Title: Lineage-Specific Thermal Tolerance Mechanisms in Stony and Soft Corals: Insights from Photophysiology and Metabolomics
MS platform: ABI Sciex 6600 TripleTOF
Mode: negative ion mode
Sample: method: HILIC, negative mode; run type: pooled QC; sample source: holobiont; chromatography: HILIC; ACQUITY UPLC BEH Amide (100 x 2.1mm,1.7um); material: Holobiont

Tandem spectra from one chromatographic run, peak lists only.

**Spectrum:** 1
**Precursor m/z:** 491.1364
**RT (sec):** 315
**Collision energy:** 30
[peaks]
61.988 Th / 100.0
461.174 Th / 3.8

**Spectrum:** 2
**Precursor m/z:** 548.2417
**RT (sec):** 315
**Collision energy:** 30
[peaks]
61.991 Th / 40.2
485.249 Th / 100.0
504.236 Th / 3.0
504.260 Th / 11.9
530.237 Th / 27.5

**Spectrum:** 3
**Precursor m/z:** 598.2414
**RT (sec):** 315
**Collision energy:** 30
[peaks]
231.100 Th / 100.0

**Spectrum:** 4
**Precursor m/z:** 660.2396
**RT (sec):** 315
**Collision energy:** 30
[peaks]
231.098 Th / 100.0

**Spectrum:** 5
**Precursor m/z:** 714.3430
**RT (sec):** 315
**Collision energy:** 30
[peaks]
670.353 Th / 96.9
714.333 Th / 100.0

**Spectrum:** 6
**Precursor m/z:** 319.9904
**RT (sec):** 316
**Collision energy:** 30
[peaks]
61.989 Th / 38.8
140.040 Th / 100.0
215.983 Th / 31.1

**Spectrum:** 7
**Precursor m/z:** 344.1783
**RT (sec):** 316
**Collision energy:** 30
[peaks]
100.979 Th / 19.1
116.073 Th / 25.5
130.087 Th / 16.2
138.094 Th / 25.1
211.150 Th / 48.2
221.165 Th / 52.9
247.142 Th / 37.3
265.158 Th / 15.4
309.123 Th / 8.3
309.147 Th / 100.0

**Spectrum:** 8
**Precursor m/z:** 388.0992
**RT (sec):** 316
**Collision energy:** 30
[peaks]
59.015 Th / 29.3
61.987 Th / 100.0
142.054 Th / 60.5
300.175 Th / 88.0

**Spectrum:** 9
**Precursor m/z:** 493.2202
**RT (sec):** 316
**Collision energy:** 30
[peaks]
61.988 Th / 12.2
88.041 Th / 7.3
159.075 Th / 3.9
223.112 Th / 9.3
386.207 Th / 36.7
430.228 Th / 100.0
456.868 Th / 13.3

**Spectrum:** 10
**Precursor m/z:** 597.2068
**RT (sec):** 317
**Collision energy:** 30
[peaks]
150.052 Th / 4.6
244.082 Th / 100.0
553.239 Th / 2.2

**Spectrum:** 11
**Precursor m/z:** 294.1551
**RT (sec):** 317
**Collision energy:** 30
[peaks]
42.000 Th / 19.1
59.013 Th / 79.2
66.003 Th / 29.9
81.032 Th / 19.9
91.041 Th / 21.1
97.027 Th / 58.1
109.029 Th / 100.0
193.069 Th / 46.1

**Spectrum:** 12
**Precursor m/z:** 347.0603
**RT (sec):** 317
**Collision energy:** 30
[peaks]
42.003 Th / 7.9
190.055 Th / 33.5
236.038 Th / 37.3
248.969 Th / 76.7
248.993 Th / 57.5
271.019 Th / 100.0

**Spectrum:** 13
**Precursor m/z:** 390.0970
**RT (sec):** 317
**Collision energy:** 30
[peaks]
142.051 Th / 100.0
149.051 Th / 51.2

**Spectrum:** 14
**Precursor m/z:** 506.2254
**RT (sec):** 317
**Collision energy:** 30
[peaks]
244.080 Th / 25.2
337.186 Th / 4.9
354.218 Th / 68.5
432.188 Th / 16.8
447.168 Th / 5.7
506.227 Th / 100.0

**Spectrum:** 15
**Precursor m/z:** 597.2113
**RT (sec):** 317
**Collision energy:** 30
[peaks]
150.051 Th / 3.3
226.073 Th / 2.2
244.082 Th / 100.0

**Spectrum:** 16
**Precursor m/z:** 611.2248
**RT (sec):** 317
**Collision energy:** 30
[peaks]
150.054 Th / 2.8
244.082 Th / 100.0
244.119 Th / 2.3

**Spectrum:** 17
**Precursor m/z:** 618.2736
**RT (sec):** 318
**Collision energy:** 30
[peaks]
265.146 Th / 100.0
346.093 Th / 3.2
373.107 Th / 9.9
574.219 Th / 16.4
574.290 Th / 8.2

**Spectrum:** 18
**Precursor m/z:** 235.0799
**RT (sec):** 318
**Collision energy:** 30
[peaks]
65.999 Th / 100.0

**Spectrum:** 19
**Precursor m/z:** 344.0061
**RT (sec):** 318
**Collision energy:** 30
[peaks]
98.021 Th / 36.3
100.931 Th / 63.4
108.044 Th / 6.3
116.932 Th / 19.8
165.042 Th / 54.9
167.055 Th / 31.6
178.045 Th / 21.7
180.059 Th / 16.4
183.052 Th / 33.0
203.975 Th / 5.8
218.967 Th / 42.2
230.964 Th / 40.2
236.973 Th / 12.5
248.973 Th / 28.9
267.011 Th / 29.9
282.023 Th / 68.4
307.984 Th / 100.0

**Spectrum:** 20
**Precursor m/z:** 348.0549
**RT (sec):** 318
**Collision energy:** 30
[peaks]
42.998 Th / 4.0
43.003 Th / 5.3
120.978 Th / 44.3
138.987 Th / 28.5
149.051 Th / 51.7
167.061 Th / 7.8
175.029 Th / 50.6
176.032 Th / 80.2
190.052 Th / 100.0
193.030 Th / 16.8
193.043 Th / 16.8
193.054 Th / 22.4
208.059 Th / 58.1
226.067 Th / 12.1
234.056 Th / 30.8
237.039 Th / 93.1
251.019 Th / 19.2
271.013 Th / 13.3
271.021 Th / 19.9
315.011 Th / 21.5

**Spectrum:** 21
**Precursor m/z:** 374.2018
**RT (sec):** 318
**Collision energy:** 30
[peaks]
41.015 Th / 3.8
61.987 Th / 4.7
104.033 Th / 4.6
144.116 Th / 3.6
156.107 Th / 43.0
186.134 Th / 8.2
195.090 Th / 8.4
209.127 Th / 8.7
245.151 Th / 7.0
258.181 Th / 33.7
269.165 Th / 9.8
270.181 Th / 34.4
287.167 Th / 5.1
344.199 Th / 100.0

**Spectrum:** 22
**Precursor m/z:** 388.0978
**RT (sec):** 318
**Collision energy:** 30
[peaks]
288.030 Th / 45.8
344.163 Th / 100.0

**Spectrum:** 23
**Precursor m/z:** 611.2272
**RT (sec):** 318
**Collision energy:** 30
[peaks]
150.056 Th / 3.2
244.081 Th / 100.0
244.111 Th / 2.8

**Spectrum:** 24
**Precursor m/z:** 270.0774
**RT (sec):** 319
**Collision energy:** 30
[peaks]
43.000 Th / 9.0
141.100 Th / 16.2
141.107 Th / 48.7
149.045 Th / 100.0

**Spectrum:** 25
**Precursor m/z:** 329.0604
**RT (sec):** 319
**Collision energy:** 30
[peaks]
61.991 Th / 100.0
150.054 Th / 77.8
168.069 Th / 29.1
226.069 Th / 56.2
244.074 Th / 58.3
244.096 Th / 23.3

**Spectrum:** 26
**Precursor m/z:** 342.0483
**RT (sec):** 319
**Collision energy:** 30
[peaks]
142.085 Th / 38.9
150.058 Th / 100.0
167.054 Th / 42.2
200.091 Th / 46.2
265.020 Th / 88.6
305.999 Th / 76.2

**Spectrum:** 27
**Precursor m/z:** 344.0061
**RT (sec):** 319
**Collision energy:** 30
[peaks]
72.993 Th / 12.3
99.929 Th / 7.2
100.934 Th / 94.0
150.054 Th / 8.8
165.040 Th / 41.6
223.027 Th / 32.3
248.983 Th / 22.7
264.030 Th / 23.4
267.000 Th / 100.0

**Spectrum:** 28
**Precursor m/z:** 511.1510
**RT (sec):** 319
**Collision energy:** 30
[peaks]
150.055 Th / 17.7
168.071 Th / 3.1
200.089 Th / 13.6
226.081 Th / 12.0
244.083 Th / 100.0
248.050 Th / 10.1
265.143 Th / 3.9
266.060 Th / 9.1
493.154 Th / 7.1
511.156 Th / 27.1

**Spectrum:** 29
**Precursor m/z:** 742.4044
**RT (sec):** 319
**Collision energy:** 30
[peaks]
698.376 Th / 7.1
698.405 Th / 2.6
740.055 Th / 2.1
742.411 Th / 100.0

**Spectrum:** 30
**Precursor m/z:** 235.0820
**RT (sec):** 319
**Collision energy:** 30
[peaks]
156.945 Th / 100.0
